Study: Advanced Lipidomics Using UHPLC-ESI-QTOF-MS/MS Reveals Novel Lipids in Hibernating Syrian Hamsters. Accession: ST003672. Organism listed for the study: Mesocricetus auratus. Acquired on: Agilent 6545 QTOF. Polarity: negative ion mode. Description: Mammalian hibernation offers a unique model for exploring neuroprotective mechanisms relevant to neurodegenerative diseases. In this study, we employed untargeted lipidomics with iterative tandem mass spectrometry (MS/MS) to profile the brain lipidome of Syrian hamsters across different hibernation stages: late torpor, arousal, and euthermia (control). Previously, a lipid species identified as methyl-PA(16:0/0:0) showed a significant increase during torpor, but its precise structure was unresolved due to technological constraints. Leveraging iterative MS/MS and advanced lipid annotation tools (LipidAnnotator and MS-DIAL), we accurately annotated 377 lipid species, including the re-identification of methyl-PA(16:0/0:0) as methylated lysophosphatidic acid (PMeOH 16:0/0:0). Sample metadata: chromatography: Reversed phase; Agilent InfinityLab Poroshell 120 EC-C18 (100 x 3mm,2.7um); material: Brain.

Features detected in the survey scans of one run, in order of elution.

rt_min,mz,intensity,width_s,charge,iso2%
0.89,171.138,5.7e2,6,-,-
0.91,199.133,3.3e3,9,-,-
0.91,285.207,2.9e3,18,-,-
0.91,213.055,2.0e3,6,-,-
0.91,186.114,1.8e3,4,-,-
0.91,237.112,1.6e3,10,-,-
0.91,313.201,1.0e3,12,-,-
0.91,542.274,9.9e2,6,-,-
0.91,508.267,8.7e2,8,-,-
0.91,183.138,8.5e2,11,-,-
0.91,437.220,6.2e2,11,-,-
0.91,347.242,5.3e2,7,-,-
0.91,437.254,5.0e2,9,-,-
0.92,219.138,2.6e3,8,-,-
0.92,213.150,2.1e3,8,-,-
0.92,328.221,2.1e3,7,-,-
0.92,381.227,1.8e3,9,1,-
0.92,167.107,1.7e3,10,-,-
0.92,293.211,1.4e3,7,-,-
0.92,289.180,1.4e3,6,-,-
0.92,297.169,1.0e3,8,-,-
0.92,397.222,9.4e2,11,-,-
0.92,299.185,9.4e2,9,-,-
0.92,101.934,8.2e2,9,-,-
0.92,116.928,7.5e2,13,-,-
0.92,554.307,7.4e2,9,-,-
0.92,381.263,7.2e2,8,-,-
0.92,131.082,6.2e2,24,-,-
0.92,147.029,6.0e2,9,-,-
0.92,477.225,6.0e2,9,-,-
0.92,355.211,5.9e2,9,-,-
0.94,331.248,2.0e3,9,-,-
0.94,395.243,1.6e3,15,-,-
0.94,270.172,1.6e3,5,-,-
0.94,239.165,1.5e3,8,-,-
0.94,377.232,1.3e3,9,-,-
0.94,439.233,8.7e2,12,-,-
0.94,374.220,7.9e2,10,-,-
0.94,154.062,7.8e2,30,-,-
0.95,331.190,3.1e3,9,1,-
